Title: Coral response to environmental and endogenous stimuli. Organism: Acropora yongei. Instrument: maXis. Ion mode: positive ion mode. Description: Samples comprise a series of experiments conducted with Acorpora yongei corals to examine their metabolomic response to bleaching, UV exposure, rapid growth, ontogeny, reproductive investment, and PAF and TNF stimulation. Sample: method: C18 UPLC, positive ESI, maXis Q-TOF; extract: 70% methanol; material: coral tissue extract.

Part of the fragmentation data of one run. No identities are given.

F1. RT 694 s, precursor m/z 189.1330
```text
91.051 <19>
102.951 <14>
106.066 <15>
130.065 <14>
134.095 <100>
135.020 <5>
135.103 <30>
135.162 <6>
136.107 <17>
145.085 <19>
148.110 <16>
149.122 <91>
150.119 <17>
159.106 <13>
160.099 <10>
161.108 <13>
168.083 <10>
173.102 <11>
174.114 <27>
187.122 <7>
```

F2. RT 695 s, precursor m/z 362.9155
```text
90.978 <21>
123.022 <15>
158.964 <100>
160.987 <11>
184.209 <14>
212.237 <21>
226.954 <14>
226.975 <15>
229.076 <13>
230.065 <15>
240.056 <25>
242.055 <14>
252.164 <6>
309.195 <9>
361.160 <15>
361.265 <20>
```

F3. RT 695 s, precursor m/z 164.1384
```text
95.073 <6>
96.081 <7>
103.054 <8>
106.064 <30>
107.070 <7>
110.057 <7>
117.074 <7>
119.070 <8>
120.080 <38>
121.090 <9>
124.071 <10>
134.097 <100>
135.104 <85>
136.107 <23>
137.112 <7>
138.088 <6>
146.098 <14>
147.101 <8>
148.112 <42>
149.117 <32>
150.094 <10>
162.120 <6>
```

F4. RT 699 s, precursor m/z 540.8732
```text
158.963 <28>
163.039 <12>
200.954 <100>
202.989 <28>
221.979 <14>
226.954 <37>
265.960 <26>
266.976 <12>
267.976 <11>
268.964 <15>
270.985 <33>
315.951 <13>
319.111 <12>
323.212 <12>
336.923 <52>
362.925 <17>
404.915 <19>
428.887 <12>
457.342 <14>
471.322 <16>
538.399 <16>
539.278 <15>
```

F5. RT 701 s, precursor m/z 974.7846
```text
91.982 <18>
158.965 <26>
202.953 <17>
226.951 <100>
360.835 <17>
362.927 <38>
395.146 <16>
430.913 <78>
498.907 <64>
537.914 <14>
545.143 <18>
546.827 <15>
566.883 <67>
567.884 <18>
568.885 <15>
634.806 <16>
634.873 <16>
634.977 <15>
637.894 <18>
674.784 <22>
770.835 <14>
972.649 <15>
```

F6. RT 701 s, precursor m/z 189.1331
```text
91.057 <12>
106.072 <6>
108.905 <7>
118.066 <8>
120.084 <7>
134.097 <100>
135.101 <16>
135.829 <3>
144.084 <5>
145.075 <4>
148.109 <7>
149.119 <43>
150.126 <7>
158.098 <6>
159.093 <7>
171.089 <6>
173.102 <9>
174.121 <20>
175.128 <8>
```

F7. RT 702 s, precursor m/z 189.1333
```text
115.057 <16>
118.067 <12>
121.087 <16>
134.096 <100>
135.099 <14>
135.917 <9>
146.086 <15>
148.111 <29>
149.120 <32>
150.122 <13>
158.098 <12>
160.124 <11>
162.132 <13>
163.087 <10>
172.112 <14>
173.107 <10>
174.114 <24>
175.114 <13>
175.140 <11>
```

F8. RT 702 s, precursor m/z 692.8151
```text
158.966 <13>
197.971 <10>
200.953 <34>
216.929 <16>
226.953 <100>
265.959 <10>
300.967 <10>
320.894 <14>
352.898 <10>
353.935 <12>
354.896 <22>
362.928 <23>
363.035 <14>
412.959 <10>
430.933 <11>
447.368 <11>
474.939 <13>
489.223 <12>
524.844 <10>
570.800 <16>
621.087 <10>
689.518 <13>
```

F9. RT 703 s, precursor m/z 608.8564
```text
161.017 <14>
200.953 <91>
201.961 <13>
208.945 <14>
226.952 <47>
268.973 <15>
270.942 <15>
270.980 <36>
294.935 <17>
310.930 <14>
336.930 <100>
355.070 <13>
393.302 <13>
404.912 <56>
466.856 <13>
472.902 <13>
498.899 <13>
576.879 <14>
583.894 <15>
605.426 <15>
606.398 <17>
607.333 <16>
```

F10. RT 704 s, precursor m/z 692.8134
```text
130.993 <12>
158.964 <14>
200.953 <13>
201.959 <16>
216.925 <35>
217.932 <12>
224.139 <16>
226.950 <100>
238.137 <14>
258.938 <14>
286.914 <12>
336.934 <17>
351.036 <13>
352.895 <39>
353.266 <15>
378.896 <17>
437.203 <13>
449.299 <15>
462.887 <12>
488.877 <12>
504.869 <12>
513.820 <14>
```

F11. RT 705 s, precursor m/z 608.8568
```text
129.990 <13>
131.825 <12>
135.012 <9>
158.966 <17>
184.980 <8>
197.977 <8>
200.952 <100>
226.949 <21>
228.965 <9>
263.127 <9>
270.980 <20>
292.922 <8>
301.209 <8>
311.931 <8>
355.074 <8>
362.929 <14>
385.181 <9>
448.460 <10>
470.850 <8>
573.323 <10>
606.361 <7>
606.452 <12>
```

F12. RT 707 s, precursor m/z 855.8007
```text
158.961 <17>
226.953 <100>
243.938 <32>
265.963 <17>
270.971 <21>
297.003 <16>
313.934 <19>
336.927 <19>
379.919 <19>
430.916 <48>
448.904 <19>
513.770 <18>
514.875 <20>
515.887 <17>
529.208 <16>
538.893 <17>
540.892 <16>
566.878 <19>
634.882 <18>
668.909 <17>
717.378 <17>
805.149 <16>
```

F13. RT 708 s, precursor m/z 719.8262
```text
158.965 <19>
206.052 <13>
226.951 <100>
242.926 <16>
243.021 <16>
263.163 <15>
270.988 <15>
272.126 <16>
294.944 <15>
311.923 <18>
320.966 <15>
336.928 <13>
362.925 <12>
378.920 <20>
379.922 <14>
380.975 <12>
404.919 <22>
430.911 <13>
466.215 <13>
518.871 <15>
556.870 <12>
583.879 <13>
```

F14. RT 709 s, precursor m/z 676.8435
```text
158.963 <16>
200.952 <28>
201.965 <14>
226.952 <29>
258.112 <13>
265.965 <15>
270.980 <45>
307.110 <15>
333.948 <13>
336.927 <100>
363.930 <13>
401.944 <13>
404.921 <22>
427.919 <15>
430.919 <27>
468.974 <14>
472.901 <15>
473.895 <16>
566.890 <16>
642.946 <17>
653.760 <15>
674.604 <14>
```

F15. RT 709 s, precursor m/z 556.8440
```text
129.985 <14>
158.964 <51>
198.983 <13>
200.949 <26>
204.934 <13>
208.080 <17>
216.926 <53>
216.987 <13>
217.922 <16>
218.123 <14>
218.920 <13>
226.953 <100>
227.960 <16>
253.120 <21>
298.917 <17>
335.185 <13>
353.090 <20>
366.898 <15>
423.218 <14>
431.173 <12>
519.828 <13>
554.552 <15>
```

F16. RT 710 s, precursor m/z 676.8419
```text
158.963 <13>
200.952 <33>
202.961 <20>
226.951 <77>
243.946 <18>
249.111 <19>
270.977 <40>
336.927 <100>
350.182 <17>
362.921 <18>
401.918 <14>
404.915 <42>
430.911 <27>
432.931 <17>
456.843 <14>
471.956 <18>
472.901 <56>
474.935 <21>
540.885 <25>
542.918 <19>
650.908 <17>
673.296 <16>
```

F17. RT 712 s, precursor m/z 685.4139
```text
158.966 <70>
189.010 <36>
200.957 <30>
216.919 <39>
226.955 <100>
228.955 <31>
239.090 <32>
274.138 <35>
294.942 <31>
298.916 <39>
310.929 <48>
400.915 <32>
404.912 <54>
414.659 <31>
456.872 <31>
460.910 <35>
496.935 <36>
513.431 <36>
619.516 <33>
620.527 <35>
621.350 <30>
663.853 <34>
```

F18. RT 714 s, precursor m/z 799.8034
```text
136.114 <100>
137.107 <20>
158.960 <17>
200.953 <14>
226.954 <70>
285.920 <17>
294.949 <13>
322.951 <13>
336.925 <19>
362.922 <13>
373.164 <17>
404.914 <14>
430.919 <33>
502.867 <14>
505.315 <13>
546.827 <17>
575.302 <14>
634.877 <21>
647.551 <13>
685.435 <22>
686.414 <13>
795.538 <14>
```

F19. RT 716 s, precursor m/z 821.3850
```text
150.126 <14>
157.093 <16>
158.966 <20>
200.953 <15>
226.952 <62>
242.930 <16>
270.974 <15>
294.937 <17>
362.916 <15>
406.958 <13>
414.890 <14>
430.899 <13>
485.874 <16>
523.203 <12>
538.333 <13>
554.883 <13>
651.882 <13>
685.437 <100>
686.426 <34>
687.434 <28>
737.516 <14>
819.469 <13>
```

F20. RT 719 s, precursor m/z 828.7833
```text
158.962 <36>
162.125 <17>
164.148 <28>
182.084 <17>
216.925 <27>
217.007 <19>
226.950 <100>
270.990 <18>
284.911 <18>
285.930 <19>
294.927 <20>
295.954 <23>
336.931 <27>
354.888 <18>
362.928 <38>
417.907 <16>
420.890 <44>
427.889 <17>
430.917 <26>
556.852 <16>
608.853 <27>
644.996 <17>
```

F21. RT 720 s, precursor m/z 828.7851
```text
208.988 <17>
216.933 <37>
226.951 <100>
260.901 <20>
265.967 <31>
337.038 <17>
362.927 <38>
363.247 <18>
394.887 <21>
420.886 <66>
421.898 <17>
422.882 <22>
430.917 <25>
440.855 <20>
447.903 <24>
486.915 <20>
490.823 <18>
498.938 <20>
499.907 <21>
502.873 <19>
583.893 <21>
607.351 <20>
```

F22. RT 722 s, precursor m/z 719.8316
```text
107.969 <17>
158.966 <16>
200.952 <15>
226.953 <100>
227.958 <15>
242.922 <28>
243.937 <16>
244.979 <15>
294.936 <22>
311.014 <16>
311.925 <32>
336.924 <31>
359.027 <16>
378.904 <31>
393.266 <15>
401.941 <14>
447.914 <17>
464.897 <18>
469.913 <15>
498.905 <14>
607.382 <17>
653.155 <15>
```

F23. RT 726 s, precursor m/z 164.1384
```text
105.042 <5>
105.056 <13>
106.066 <11>
107.048 <6>
107.073 <5>
117.074 <5>
119.075 <6>
120.083 <12>
121.093 <9>
122.092 <7>
132.075 <5>
133.090 <6>
134.065 <6>
134.098 <82>
135.104 <100>
136.108 <17>
146.096 <13>
148.074 <5>
148.112 <12>
149.123 <20>
151.133 <6>
162.125 <7>
```

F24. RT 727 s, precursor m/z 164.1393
```text
92.053 <7>
93.070 <5>
94.067 <6>
102.039 <6>
104.051 <5>
119.071 <5>
120.083 <33>
121.087 <13>
132.079 <5>
134.096 <60>
135.069 <5>
135.104 <100>
135.136 <7>
136.077 <5>
136.108 <8>
137.047 <5>
139.065 <5>
146.096 <4>
147.099 <5>
148.111 <28>
149.122 <25>
150.124 <9>
```

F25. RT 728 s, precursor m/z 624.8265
```text
132.986 <13>
135.002 <20>
158.963 <36>
200.956 <46>
216.925 <100>
218.922 <24>
226.954 <67>
227.966 <16>
230.921 <15>
243.946 <15>
271.194 <15>
285.077 <15>
303.879 <14>
327.221 <13>
353.906 <17>
354.906 <13>
357.065 <14>
366.908 <14>
404.947 <13>
441.182 <15>
551.357 <16>
614.816 <14>
```

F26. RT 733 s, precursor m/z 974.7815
```text
175.154 <14>
226.950 <62>
276.937 <14>
294.947 <25>
338.989 <12>
344.231 <11>
362.928 <39>
363.938 <13>
430.914 <100>
443.232 <11>
498.902 <45>
499.910 <11>
540.869 <12>
566.886 <58>
626.920 <13>
635.886 <19>
657.889 <14>
702.867 <38>
703.840 <14>
770.836 <21>
903.779 <12>
935.779 <12>
```

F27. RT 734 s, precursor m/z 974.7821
```text
158.960 <29>
164.143 <20>
216.927 <14>
226.952 <49>
242.918 <13>
271.085 <16>
279.153 <13>
294.934 <23>
336.933 <16>
362.922 <19>
420.878 <13>
430.914 <76>
431.914 <25>
432.893 <14>
498.904 <100>
499.892 <21>
549.842 <14>
566.882 <71>
608.877 <14>
634.871 <40>
635.313 <14>
702.862 <22>
```

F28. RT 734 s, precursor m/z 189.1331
```text
118.066 <19>
128.064 <16>
131.072 <14>
134.097 <100>
135.097 <16>
135.907 <6>
142.061 <12>
146.097 <14>
147.098 <14>
148.107 <8>
149.120 <57>
150.121 <17>
159.096 <16>
160.117 <18>
161.113 <12>
173.107 <26>
174.117 <15>
```

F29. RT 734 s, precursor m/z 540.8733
```text
129.990 <17>
135.005 <30>
158.965 <17>
174.950 <19>
198.983 <17>
200.952 <100>
201.953 <11>
202.958 <15>
226.957 <17>
231.092 <15>
265.961 <16>
265.994 <10>
270.970 <17>
273.114 <13>
294.931 <14>
335.090 <16>
336.939 <13>
390.869 <16>
408.888 <10>
483.290 <17>
488.818 <15>
539.327 <9>
```

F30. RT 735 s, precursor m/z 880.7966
```text
158.963 <18>
226.951 <100>
265.965 <22>
269.959 <17>
304.964 <17>
430.912 <25>
430.953 <20>
441.281 <16>
469.923 <17>
472.903 <16>
498.915 <28>
540.884 <22>
541.085 <15>
566.891 <17>
605.892 <28>
608.876 <40>
676.874 <26>
677.858 <16>
713.236 <17>
741.881 <28>
744.840 <18>
746.700 <17>
```

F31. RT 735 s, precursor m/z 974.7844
```text
226.952 <59>
294.942 <18>
314.298 <20>
362.927 <84>
430.916 <67>
430.961 <24>
431.917 <16>
458.947 <15>
498.898 <78>
499.917 <19>
537.172 <15>
566.888 <100>
567.923 <18>
568.906 <16>
634.874 <22>
702.879 <19>
704.817 <15>
759.690 <16>
770.838 <17>
819.677 <15>
906.838 <27>
958.268 <16>
```

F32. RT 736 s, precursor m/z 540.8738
```text
115.116 <18>
129.985 <14>
132.968 <15>
132.993 <16>
135.004 <12>
156.143 <12>
158.964 <30>
174.951 <14>
198.955 <18>
200.952 <100>
201.962 <17>
202.993 <17>
243.949 <12>
270.972 <17>
277.139 <12>
301.144 <20>
328.244 <13>
379.058 <15>
381.923 <18>
403.198 <20>
519.978 <15>
539.264 <15>
```

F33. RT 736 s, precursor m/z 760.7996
```text
158.961 <28>
200.951 <29>
218.921 <15>
226.951 <100>
241.967 <14>
284.914 <18>
337.935 <14>
351.002 <14>
352.902 <43>
354.894 <15>
362.928 <28>
363.927 <14>
364.918 <15>
404.911 <17>
420.890 <21>
421.908 <22>
422.940 <16>
430.915 <24>
430.967 <14>
594.944 <14>
602.526 <14>
662.855 <15>
```

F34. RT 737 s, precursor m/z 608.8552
```text
135.005 <14>
158.967 <12>
174.938 <5>
197.979 <5>
200.953 <100>
201.968 <6>
202.950 <6>
226.951 <17>
233.976 <5>
236.748 <4>
251.129 <6>
265.964 <6>
270.971 <9>
271.007 <4>
279.163 <6>
294.939 <11>
336.925 <13>
362.927 <10>
378.915 <4>
379.933 <5>
449.894 <6>
602.687 <4>
```

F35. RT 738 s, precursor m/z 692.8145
```text
135.002 <19>
150.134 <18>
158.969 <16>
200.953 <30>
202.004 <16>
216.920 <23>
219.919 <15>
226.951 <100>
230.932 <15>
273.974 <15>
286.908 <19>
294.945 <18>
308.049 <20>
323.080 <19>
336.932 <21>
352.895 <28>
353.932 <19>
362.919 <26>
420.883 <25>
430.918 <17>
472.914 <18>
548.966 <15>
```

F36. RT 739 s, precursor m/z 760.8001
```text
129.987 <22>
150.133 <19>
158.964 <37>
200.953 <44>
216.922 <58>
226.953 <100>
227.955 <31>
268.932 <20>
270.976 <23>
351.976 <20>
352.894 <42>
353.912 <21>
362.927 <28>
390.220 <22>
393.306 <22>
401.952 <22>
410.161 <19>
420.889 <34>
422.906 <23>
430.915 <25>
446.914 <21>
489.902 <22>
```

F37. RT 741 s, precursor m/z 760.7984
```text
158.966 <45>
216.921 <58>
226.951 <100>
266.980 <16>
283.986 <16>
336.923 <40>
352.898 <23>
362.928 <33>
366.907 <15>
402.276 <16>
404.924 <18>
406.956 <15>
420.925 <20>
422.894 <16>
472.877 <17>
560.898 <18>
570.858 <16>
605.995 <19>
615.151 <16>
685.634 <15>
689.396 <17>
728.823 <16>
```

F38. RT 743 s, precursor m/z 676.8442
```text
132.991 <23>
158.967 <22>
200.952 <65>
226.951 <34>
232.894 <19>
265.960 <30>
294.947 <15>
305.974 <17>
317.928 <16>
336.928 <81>
340.031 <16>
362.918 <16>
401.905 <16>
401.937 <39>
404.914 <84>
405.905 <20>
406.955 <19>
430.922 <21>
472.906 <100>
540.888 <17>
566.871 <15>
673.482 <18>
```

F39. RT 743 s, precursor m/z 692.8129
```text
135.004 <14>
158.946 <14>
158.963 <14>
200.951 <14>
200.996 <15>
216.925 <21>
217.119 <13>
218.924 <15>
226.952 <100>
227.954 <25>
284.913 <14>
294.936 <20>
333.127 <12>
349.200 <12>
352.898 <24>
353.921 <15>
362.928 <21>
430.912 <16>
472.889 <14>
525.229 <14>
589.273 <13>
690.431 <13>
```

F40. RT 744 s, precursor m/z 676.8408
```text
129.991 <17>
158.965 <16>
200.958 <18>
226.953 <69>
243.940 <14>
268.962 <19>
336.928 <67>
337.927 <15>
338.977 <25>
362.073 <15>
362.937 <27>
363.126 <17>
401.942 <17>
404.916 <100>
405.919 <17>
430.912 <22>
469.929 <29>
472.903 <28>
498.897 <16>
537.906 <16>
557.913 <16>
570.863 <18>
```

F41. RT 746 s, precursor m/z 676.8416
```text
123.046 <15>
129.985 <17>
200.954 <29>
214.825 <15>
226.957 <42>
265.958 <29>
268.933 <16>
305.173 <14>
336.928 <100>
337.093 <13>
362.935 <35>
401.941 <38>
404.916 <71>
420.871 <15>
430.910 <19>
430.941 <21>
433.863 <19>
472.905 <33>
476.980 <14>
498.929 <17>
566.903 <16>
608.902 <15>
```

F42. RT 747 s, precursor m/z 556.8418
```text
128.982 <14>
135.004 <18>
158.965 <49>
160.969 <19>
197.974 <14>
198.964 <12>
200.959 <13>
216.924 <48>
217.923 <15>
218.927 <15>
226.954 <100>
228.950 <13>
284.919 <18>
287.154 <16>
296.160 <17>
306.169 <13>
311.172 <15>
336.924 <13>
349.888 <17>
362.916 <15>
365.185 <14>
555.274 <14>
```

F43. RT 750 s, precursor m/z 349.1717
```text
118.972 <100>
135.099 <81>
164.932 <66>
176.140 <85>
201.095 <63>
226.038 <85>
227.197 <76>
230.056 <84>
242.060 <95>
```

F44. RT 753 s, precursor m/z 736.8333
```text
158.963 <14>
176.037 <14>
183.061 <13>
226.952 <100>
227.956 <13>
235.119 <13>
326.886 <16>
336.933 <21>
362.931 <55>
430.915 <51>
465.227 <23>
466.258 <14>
467.212 <16>
498.915 <25>
530.889 <17>
566.886 <20>
634.822 <16>
634.872 <13>
637.809 <17>
669.192 <14>
702.857 <14>
703.884 <14>
```

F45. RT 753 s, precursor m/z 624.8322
```text
135.004 <12>
158.965 <12>
159.971 <12>
200.952 <14>
203.061 <13>
216.922 <36>
218.920 <29>
226.952 <100>
228.962 <12>
285.093 <11>
311.284 <15>
336.930 <14>
353.164 <10>
378.899 <19>
401.230 <13>
417.086 <12>
430.933 <10>
433.258 <13>
440.943 <12>
621.390 <11>
622.020 <12>
622.994 <11>
```

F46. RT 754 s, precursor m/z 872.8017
```text
158.964 <14>
216.919 <17>
226.952 <100>
227.956 <13>
244.954 <16>
362.936 <23>
399.212 <15>
403.250 <13>
420.973 <15>
422.191 <14>
430.921 <21>
498.903 <28>
566.887 <25>
683.794 <14>
735.881 <14>
739.979 <16>
770.841 <18>
804.867 <14>
845.812 <17>
869.742 <18>
870.678 <20>
870.754 <15>
```

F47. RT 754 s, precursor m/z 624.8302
```text
151.027 <16>
158.965 <14>
159.981 <12>
205.116 <15>
218.921 <27>
219.922 <13>
223.097 <12>
226.952 <100>
227.957 <14>
231.150 <12>
265.963 <14>
271.030 <15>
283.945 <13>
333.878 <23>
336.914 <16>
340.375 <12>
352.883 <14>
355.138 <14>
363.938 <12>
368.222 <18>
404.938 <20>
434.897 <15>
```

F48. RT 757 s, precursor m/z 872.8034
```text
158.966 <33>
226.953 <100>
228.959 <15>
265.962 <17>
307.190 <15>
310.913 <15>
334.920 <16>
362.926 <37>
363.931 <17>
396.906 <15>
423.366 <18>
430.916 <23>
437.182 <16>
462.994 <20>
530.847 <15>
566.888 <20>
566.938 <15>
599.116 <16>
634.878 <25>
668.812 <17>
770.851 <16>
838.848 <17>
```

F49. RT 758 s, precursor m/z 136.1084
```text
93.058 <3>
93.069 <5>
104.053 <5>
106.065 <27>
107.073 <9>
108.083 <3>
115.055 <3>
118.064 <4>
119.075 <3>
120.082 <47>
121.089 <100>
122.092 <14>
133.085 <4>
134.098 <19>
136.112 <44>
```

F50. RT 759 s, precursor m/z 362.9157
```text
90.976 <13>
158.965 <100>
159.968 <14>
176.970 <11>
226.952 <42>
227.039 <10>
227.963 <14>
228.038 <9>
230.065 <22>
232.055 <29>
234.061 <16>
235.003 <9>
240.061 <15>
240.249 <5>
247.202 <9>
361.208 <15>
361.282 <10>
361.361 <12>
```

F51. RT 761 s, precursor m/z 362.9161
```text
90.975 <13>
158.965 <100>
203.066 <5>
216.046 <12>
223.100 <11>
226.956 <23>
230.070 <12>
240.059 <12>
241.070 <7>
242.070 <10>
288.152 <17>
330.161 <11>
335.134 <14>
347.172 <11>
```

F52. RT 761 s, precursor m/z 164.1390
```text
91.049 <4>
103.054 <7>
105.061 <6>
106.067 <6>
107.077 <6>
108.076 <5>
117.070 <5>
118.073 <10>
119.072 <8>
120.081 <44>
121.068 <5>
121.086 <6>
121.120 <4>
132.079 <8>
134.096 <85>
135.105 <100>
136.108 <13>
137.180 <5>
146.098 <19>
148.110 <12>
149.119 <34>
150.124 <6>
```

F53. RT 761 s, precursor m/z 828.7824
```text
135.004 <21>
197.977 <22>
200.947 <15>
226.952 <100>
227.954 <31>
270.972 <17>
352.896 <26>
354.895 <25>
362.920 <47>
380.939 <18>
404.898 <16>
406.943 <17>
420.883 <25>
430.911 <23>
431.053 <18>
472.903 <23>
486.972 <17>
540.899 <17>
556.861 <16>
558.836 <16>
592.804 <15>
634.877 <16>
```

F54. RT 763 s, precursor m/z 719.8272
```text
158.966 <15>
200.956 <15>
223.052 <17>
226.949 <100>
265.965 <15>
267.157 <17>
270.975 <16>
294.941 <28>
353.298 <14>
362.920 <17>
378.910 <27>
444.944 <23>
446.911 <17>
447.908 <25>
449.917 <16>
489.887 <17>
498.906 <14>
514.898 <17>
515.896 <17>
558.851 <15>
605.899 <15>
717.525 <16>
```

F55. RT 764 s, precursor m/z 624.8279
```text
135.006 <16>
158.962 <51>
197.976 <16>
200.950 <40>
201.964 <14>
213.113 <20>
216.921 <41>
226.954 <100>
226.989 <19>
227.031 <14>
270.976 <13>
284.961 <16>
286.973 <14>
287.166 <16>
298.912 <14>
405.930 <13>
434.890 <15>
519.834 <15>
524.642 <19>
553.388 <14>
591.358 <15>
622.405 <19>
```

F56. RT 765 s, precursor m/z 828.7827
```text
226.952 <100>
249.157 <18>
336.931 <19>
352.897 <43>
362.925 <40>
363.921 <20>
401.923 <20>
430.911 <62>
457.250 <18>
488.862 <31>
491.050 <21>
540.880 <24>
556.923 <24>
558.842 <30>
566.880 <44>
624.854 <24>
626.854 <29>
634.920 <20>
692.838 <22>
702.913 <25>
744.838 <22>
816.826 <21>
```

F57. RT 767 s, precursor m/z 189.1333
```text
119.074 <12>
134.097 <100>
135.092 <16>
146.096 <17>
148.114 <17>
149.121 <63>
150.128 <22>
153.074 <12>
159.096 <14>
159.121 <13>
160.111 <13>
174.122 <11>
175.085 <11>
189.134 <13>
```

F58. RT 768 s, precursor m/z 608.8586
```text
129.989 <7>
134.014 <6>
197.979 <7>
200.953 <100>
202.956 <6>
221.975 <7>
226.950 <21>
249.159 <7>
263.124 <9>
264.954 <6>
265.963 <7>
268.936 <8>
268.967 <7>
271.975 <8>
300.909 <7>
311.292 <7>
336.924 <25>
336.953 <7>
378.919 <6>
404.922 <11>
446.894 <8>
471.322 <6>
```

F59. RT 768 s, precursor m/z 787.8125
```text
158.964 <32>
200.958 <17>
226.954 <100>
242.926 <16>
242.956 <19>
243.949 <19>
244.923 <16>
294.942 <15>
362.926 <66>
363.938 <21>
377.232 <17>
378.899 <21>
378.929 <17>
423.886 <18>
430.908 <16>
482.836 <16>
498.902 <18>
540.895 <18>
570.854 <15>
649.316 <19>
651.872 <16>
783.829 <17>
```

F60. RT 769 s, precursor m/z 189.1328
```text
93.071 <16>
131.073 <12>
134.097 <100>
135.103 <16>
146.099 <12>
148.049 <9>
148.112 <14>
149.121 <61>
150.122 <12>
158.101 <6>
159.093 <12>
174.112 <22>
```

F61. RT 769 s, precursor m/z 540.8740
```text
123.042 <19>
129.990 <24>
132.987 <28>
133.984 <13>
135.002 <33>
158.962 <32>
162.957 <22>
174.951 <13>
197.973 <13>
198.950 <15>
200.953 <100>
202.956 <16>
226.952 <24>
242.943 <19>
265.955 <14>
283.265 <13>
310.933 <12>
340.163 <14>
348.174 <14>
361.036 <16>
539.277 <15>
539.358 <20>
```

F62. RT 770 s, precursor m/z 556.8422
```text
107.964 <15>
148.970 <14>
158.964 <15>
200.951 <15>
216.927 <29>
218.920 <16>
221.963 <17>
226.952 <100>
228.956 <20>
230.936 <16>
231.919 <19>
237.113 <14>
267.871 <15>
270.981 <12>
282.070 <14>
287.086 <18>
327.227 <17>
336.936 <14>
337.163 <15>
379.175 <15>
402.895 <13>
554.346 <14>
```

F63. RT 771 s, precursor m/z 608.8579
```text
135.001 <20>
158.966 <26>
174.956 <12>
197.969 <12>
200.953 <100>
221.122 <10>
226.954 <43>
227.960 <9>
243.943 <10>
244.923 <10>
265.964 <10>
268.949 <9>
270.976 <12>
312.040 <10>
336.925 <17>
362.925 <9>
389.243 <11>
404.920 <8>
458.231 <10>
498.885 <9>
523.346 <13>
606.436 <10>
```
